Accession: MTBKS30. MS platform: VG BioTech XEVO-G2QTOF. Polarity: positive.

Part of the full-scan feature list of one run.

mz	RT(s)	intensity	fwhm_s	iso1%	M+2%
182.983	311	1.8e2	2	-	-
184.985	311	3.2e2	1	-	-
453.261	311	2.0e2	2	-	-
267.165	311	1.4e2	2	-	-
365.146	312	3.7e2	1	-	-
591.298	312	1.7e2	2	-	-
149.932	312	1.6e2	1	-	-
551.246	312	1.6e2	2	-	-
536.235	312	1.5e2	2	-	-
569.237	312	3.6e2	3	-	-
573.282	312	3.4e2	1	-	-
130.008	312	3.3e2	8	-	-
158.009	312	1.8e2	1	-	-
423.273	312	4.6e2	2	-	-
567.211	312	1.8e2	3	-	-
569.252	312	2.0e2	1	-	-
111.521	312	1.4e2	0	-	-
177.055	312	1.3e2	1	-	-
586.263	312	1.5e2	12	-	-
553.255	312	1.5e2	2	-	-
171.990	312	1.4e2	2	-	-
147.929	312	1.4e2	2	-	-
110.520	312	1.4e2	2	-	-
169.978	312	4.0e2	6	-	-
184.988	312	1.7e2	8	-	-
139.987	312	1.5e2	5	-	-
535.235	313	3.7e2	2	-	-
405.268	313	3.2e2	2	-	-
128.953	313	2.2e2	8	-	-
128.950	313	3.7e2	4	-	-
171.150	313	1.8e2	4	-	-
549.196	313	1.3e2	2	-	-
147.933	313	1.4e2	2	-	-
469.263	314	3.7e2	5	-	-
202.949	314	1.5e2	3	-	-
295.640	315	3.2e2	4	-	-
497.249	315	2.2e2	6	-	-
323.612	315	1.8e2	3	-	-
330.628	315	1.8e2	4	-	-
277.629	316	3.2e2	5	-	-
433.250	316	1.9e2	9	-	-
217.125	316	1.6e2	4	-	-
487.272	317	2.1e2	10	-	-
348.672	317	3.6e2	5	-	-
349.166	317	1.8e2	5	-	-
415.231	321	4.2e2	8	-	-
469.260	321	3.7e2	5	-	-
551.224	321	3.6e2	8	-	-
433.231	321	3.0e2	6	-	-
281.154	321	1.8e2	8	-	-
439.265	321	1.6e2	7	-	-
1201.435	322	4.5e2	4	-	-
397.129	322	3.5e2	4	-	-
421.269	322	2.9e2	10	-	-
1051.462	322	2.8e2	4	-	-
421.252	322	2.4e2	9	-	-
1069.449	322	1.9e2	4	-	-
486.247	322	1.6e2	9	-	-
107.086	322	1.4e2	8	-	-
467.236	322	1.4e2	4	-	-
1201.465	322	3.4e2	4	98	-
619.274	322	2.4e2	6	-	-
639.181	322	2.0e2	4	-	-
471.287	322	2.0e2	10	-	-
586.212	322	1.6e2	8	-	-
342.152	323	4.3e2	5	-	-
740.321	323	3.8e2	5	-	-
471.275	323	3.8e2	9	-	-
533.232	323	3.1e2	3	-	-
342.656	324	3.0e2	7	-	-
186.952	324	1.8e2	6	-	-
807.349	324	1.7e2	7	-	-
558.293	325	4.6e2	5	-	-
501.319	325	4.0e2	8	-	-
794.333	325	2.8e2	6	-	-
576.305	325	2.8e2	10	-	-
155.108	325	1.9e2	14	-	-
111.523	325	1.4e2	7	-	-
439.273	327	2.3e2	7	-	-
130.007	327	1.7e2	13	-	-
137.132	328	4.4e2	3	-	-
851.455	328	2.0e2	5	-	-
317.197	328	1.3e2	3	-	-
127.037	328	1.3e2	5	-	-
293.191	328	2.1e2	4	-	-
625.182	328	1.4e2	11	-	-
489.291	328	1.3e2	6	-	-
239.180	330	4.5e2	4	-	-
285.185	330	2.9e2	7	-	-
130.012	330	1.5e2	7	-	-
455.272	330	1.5e2	6	-	-
593.308	330	4.7e2	4	-	-
283.204	330	4.4e2	4	-	-
406.196	330	3.9e2	5	-	-
575.295	330	3.0e2	4	-	-
454.266	330	1.7e2	5	-	-
425.309	330	1.4e2	4	-	-
1186.456	331	4.6e2	6	-	-
1071.502	331	4.3e2	5	-	-
529.190	331	3.6e2	9	-	-
107.085	332	3.0e2	7	-	-
265.162	332	2.3e2	11	-	-
405.244	332	1.3e2	7	-	-
1123.528	335	3.6e2	6	-	-
151.073	335	3.2e2	8	-	-
618.275	335	1.9e2	7	-	-
987.494	335	1.5e2	5	-	-
512.078	335	1.4e2	5	-	-
433.238	335	1.4e2	9	-	-
705.333	336	1.7e2	11	-	-
597.246	337	1.3e2	4	-	-
594.243	338	3.8e2	7	-	-
110.019	338	2.4e2	8	-	-
1071.482	338	1.5e2	4	-	-
597.232	339	2.8e2	1	-	-
158.003	339	3.9e2	11	-	-
205.071	339	3.3e2	3	-	-
127.037	339	2.0e2	5	-	-
149.930	339	1.5e2	24	-	-
501.324	339	1.5e2	4	-	-
130.964	340	1.3e2	19	-	-
443.315	340	3.6e2	5	-	-
407.290	340	3.1e2	4	-	-
277.213	340	2.4e2	2	-	-
209.153	340	1.6e2	11	-	-
186.958	340	1.5e2	6	-	-
188.201	341	4.3e2	3	-	-
576.290	341	2.5e2	5	-	-
567.236	341	2.1e2	5	-	-
190.957	341	2.1e2	5	-	-
163.039	341	2.0e2	7	-	-
1236.576	341	1.7e2	2	-	-
199.991	341	1.7e2	3	-	-
90.503	341	1.4e2	4	-	-
533.222	341	4.2e2	5	-	-
425.304	341	2.6e2	5	-	-
585.230	341	2.3e2	3	-	-
406.279	341	1.7e2	4	-	-
143.040	341	1.4e2	5	-	-
188.958	341	1.3e2	4	-	-
439.267	343	4.5e2	5	-	-
365.141	343	3.8e2	4	-	-
130.007	343	1.9e2	6	-	-
128.952	343	1.8e2	10	-	-
157.122	343	1.7e2	7	-	-
431.227	343	1.3e2	5	-	-
536.240	343	1.3e2	4	-	-
435.255	343	1.3e2	4	-	-
1005.537	343	3.7e2	2	-	-
1088.498	343	2.9e2	3	-	-
703.328	343	2.6e2	6	-	-
467.249	343	1.7e2	4	-	-
421.257	343	3.5e2	4	-	-
169.977	343	2.4e2	7	-	-
139.111	343	2.2e2	10	-	-
139.989	343	1.6e2	6	-	-
504.286	343	1.3e2	4	-	-
989.538	343	1.3e2	3	-	-
520.283	343	1.3e2	4	-	-
548.324	344	4.7e2	2	-	-
157.999	344	3.1e2	4	-	-
421.267	344	2.9e2	7	-	-
569.247	344	2.5e2	2	-	-
785.423	344	1.8e2	3	-	-
553.240	344	1.6e2	5	-	-
102.033	344	1.5e2	4	-	-
703.344	344	1.9e2	4	-	-
171.101	344	1.3e2	15	-	-
439.283	345	4.3e2	9	-	-
281.151	345	1.5e2	5	-	-
1072.492	345	1.7e2	5	-	-
499.311	345	1.3e2	3	-	-
590.280	345	3.2e2	6	-	-
551.247	345	1.6e2	15	-	-
624.208	346	1.6e2	14	-	-
999.462	347	4.0e2	7	-	-
1055.522	347	3.8e2	10	-	-
513.194	349	4.7e2	9	-	-
533.224	349	3.8e2	14	-	-
1404.091	349	3.3e2	7	-	-
955.513	349	3.2e2	7	-	-
983.374	349	2.6e2	10	-	-
1136.457	349	2.4e2	7	-	-
95.085	349	2.3e2	14	-	-
630.307	349	2.0e2	10	-	-
1154.435	349	2.0e2	10	-	-
124.087	349	1.3e2	13	-	-
1412.600	352	4.7e2	7	-	-
151.076	352	3.8e2	14	-	-
319.194	352	3.7e2	7	-	-
919.497	352	3.2e2	7	-	-
974.523	352	3.1e2	9	-	-
1462.071	352	3.1e2	9	-	-
965.362	352	3.0e2	9	-	-
956.533	352	2.3e2	9	-	-
607.220	352	1.6e2	15	-	-
449.236	352	1.3e2	13	-	-
107.085	353	4.6e2	12	-	-
1075.524	353	1.9e2	11	-	-
399.154	353	1.7e2	7	-	-
991.534	353	1.5e2	9	-	-
955.541	355	2.3e2	10	-	-
669.306	355	2.3e2	12	-	-
633.711	356	1.7e2	13	-	-
723.223	356	1.4e2	10	-	-
441.294	359	2.3e2	2	-	-
186.956	359	2.1e2	17	-	-
1169.476	360	2.2e2	2	-	-
423.285	360	1.6e2	3	-	-
139.988	360	1.3e2	5	-	-
441.303	360	2.3e2	7	-	-
130.965	360	2.5e2	6	-	-
111.522	360	1.6e2	5	-	-
459.312	360	1.6e2	4	-	-
602.321	360	1.5e2	2	-	-
543.226	361	2.1e2	2	-	-
587.328	361	2.6e2	3	-	-
467.242	361	2.0e2	5	-	-
130.050	361	1.7e2	2	-	-
295.228	361	1.3e2	2	-	-
1007.557	362	2.3e2	3	-	-
139.111	362	1.8e2	4	-	-
509.187	362	1.7e2	4	-	-
608.354	362	1.5e2	3	-	-
537.246	362	1.4e2	7	-	-
195.996	362	1.3e2	6	-	-
450.235	362	2.5e2	3	-	-
184.986	363	2.8e2	9	-	-
541.238	363	2.3e2	4	-	-
546.311	363	2.2e2	5	-	-
153.125	363	1.7e2	4	-	-
449.235	363	4.4e2	3	-	-
467.251	363	2.2e2	3	-	-
1043.504	363	1.5e2	4	-	-
171.994	363	1.4e2	3	-	-
131.533	363	1.3e2	4	-	-
133.100	364	2.9e2	5	-	-
190.955	364	1.4e2	5	-	-
435.256	364	1.5e2	5	-	-
169.976	365	2.4e2	4	-	-
600.302	365	2.2e2	4	-	-
90.507	365	1.8e2	12	-	-
239.167	365	1.7e2	3	-	-
558.289	365	1.7e2	3	-	-
309.200	365	1.3e2	5	-	-
113.016	365	1.3e2	5	-	-
163.037	367	2.2e2	12	-	-
139.991	367	1.6e2	3	-	-
154.992	367	1.3e2	6	-	-
110.019	367	3.5e2	5	-	-
143.039	367	2.0e2	5	-	-
128.951	367	2.0e2	6	-	-
163.040	368	1.5e2	4	-	-
149.931	368	1.4e2	4	-	-
505.298	368	1.8e2	2	-	-
112.520	368	1.3e2	7	-	-
284.176	368	2.2e2	3	-	-
213.146	368	1.9e2	4	-	-
102.013	368	1.5e2	12	-	-
284.171	369	3.2e2	2	-	-
451.249	369	2.6e2	4	-	-
111.520	369	2.3e2	6	-	-
525.223	369	2.3e2	3	-	-
169.123	369	1.7e2	5	-	-
532.327	369	3.7e2	3	29	-
571.340	370	1.9e2	3	-	-
533.238	370	1.8e2	3	-	-
265.155	370	1.8e2	4	-	-
191.165	370	1.5e2	4	-	-
149.927	370	1.4e2	9	-	-
130.006	370	2.4e2	4	-	-
295.225	371	1.9e2	4	-	-
147.930	371	1.7e2	15	-	-
172.102	371	3.1e2	3	-	-
489.285	371	1.9e2	2	-	-
188.956	371	1.7e2	7	-	-
381.140	371	2.4e2	2	-	-
568.206	371	1.9e2	4	-	-
441.297	371	1.8e2	4	-	-
153.090	371	1.6e2	3	-	-
171.991	371	1.2e2	6	-	-
625.212	372	2.5e2	2	-	-
407.299	372	1.9e2	2	-	-
455.277	372	1.4e2	5	-	-
391.275	372	1.9e2	7	-	-
401.247	372	1.6e2	3	-	-
419.257	373	4.0e2	3	-	-
518.231	373	2.4e2	3	-	-
163.041	373	1.9e2	3	-	-
1041.526	373	2.2e2	4	-	-
419.246	373	1.5e2	5	-	-
186.959	373	1.4e2	2	-	-
1041.480	373	1.4e2	4	-	-
1042.520	374	3.0e2	4	-	-
1055.499	374	2.2e2	5	-	-
417.234	374	2.1e2	4	-	-
1122.514	374	1.9e2	4	-	-
268.176	374	1.8e2	4	-	-
614.291	374	1.6e2	5	-	-
365.145	376	3.6e2	6	-	-
553.246	376	3.3e2	5	22	-
586.270	376	3.2e2	7	-	-
1139.465	376	2.7e2	5	-	-
515.212	376	2.5e2	5	26	-
607.190	376	2.2e2	6	-	-
1139.507	376	2.1e2	5	-	-
1039.528	376	2.0e2	4	-	-
454.271	376	1.8e2	5	-	-
554.228	376	1.3e2	7	-	-
417.244	377	1.7e2	5	-	-
425.261	377	1.5e2	5	-	-
285.185	377	1.3e2	5	-	-
169.981	378	1.8e2	5	-	-
265.158	378	1.8e2	4	-	-
567.207	378	1.5e2	3	-	-
153.129	378	2.3e2	4	-	-
531.216	378	1.3e2	3	-	-
169.122	378	2.1e2	3	-	-
130.967	378	1.8e2	5	-	-
102.015	378	1.6e2	2	-	-
195.998	378	1.4e2	1	-	-
223.984	378	1.3e2	6	-	-
707.374	379	1.5e2	4	-	-
506.203	379	1.3e2	2	-	-
111.519	379	1.9e2	3	-	-
605.182	379	1.3e2	2	-	-
171.139	379	1.5e2	3	-	-
469.265	379	1.5e2	2	-	-
186.959	379	1.4e2	2	-	-
184.986	379	2.6e2	1	-	-
128.952	379	1.6e2	4	-	-
568.227	380	1.9e2	3	-	-
517.355	380	1.8e2	2	-	-
267.165	380	1.3e2	2	-	-
182.960	380	1.3e2	3	-	-
527.249	380	2.2e2	2	-	-
393.322	380	1.5e2	2	-	-
169.126	381	1.6e2	2	-	-
531.197	381	1.4e2	4	-	-
102.011	381	1.3e2	1	-	-
516.356	381	2.3e2	2	-	-
169.976	381	2.3e2	9	-	-
527.232	381	2.0e2	2	-	-
90.507	381	1.8e2	2	-	-
471.273	381	4.8e2	3	-	-
295.230	381	3.1e2	2	-	-
549.206	381	2.8e2	2	-	-
567.217	382	3.0e2	4	-	-
535.354	382	1.8e2	2	-	-
188.958	382	1.4e2	5	-	-
197.154	382	1.4e2	1	-	-
537.290	382	1.5e2	3	-	-
535.340	382	1.3e2	2	-	-
267.175	382	4.0e2	2	26	-
130.003	382	1.4e2	5	-	-
153.125	382	3.0e2	8	-	-
454.276	382	1.7e2	4	-	-
171.993	382	1.6e2	2	-	-
190.954	382	1.4e2	4	-	-
113.015	382	1.4e2	5	-	-
499.321	383	3.8e2	5	-	-
614.288	383	2.2e2	1	-	-
186.954	383	1.9e2	4	-	-
128.949	383	1.7e2	9	-	-
613.300	383	4.0e2	4	-	-
90.503	383	2.6e2	4	-	-
504.282	383	2.5e2	3	-	-
159.964	383	1.3e2	5	-	-
156.992	383	1.3e2	2	-	-
433.227	383	3.5e2	3	-	-
505.297	383	3.3e2	2	-	-
171.136	383	1.8e2	6	-	-
143.040	383	1.6e2	5	-	-
499.341	383	1.6e2	4	-	-
533.336	385	2.5e2	3	-	-
284.174	385	2.3e2	4	-	-
434.241	385	2.3e2	2	-	-
504.299	385	4.4e2	4	-	-
532.325	385	3.0e2	6	-	-
415.225	385	1.7e2	4	-	-
184.984	386	2.5e2	3	-	-
530.315	386	1.5e2	4	-	-
533.217	386	4.3e2	3	-	-
158.000	386	3.8e2	6	-	-
532.334	386	3.2e2	4	-	-
111.522	386	2.1e2	1	-	-
504.288	387	2.8e2	2	-	-
295.227	387	2.4e2	5	-	-
453.266	387	2.3e2	2	-	-
423.293	387	2.0e2	3	-	-
147.931	387	1.7e2	2	-	-
516.221	387	3.6e2	3	-	-
102.015	387	1.6e2	2	-	-
102.034	387	1.4e2	2	-	-
184.988	387	1.7e2	1	-	-
409.312	387	1.6e2	2	-	-
441.300	387	1.4e2	4	-	-
533.227	388	3.1e2	5	-	-
139.989	388	2.3e2	4	-	-
405.276	388	1.9e2	2	-	-
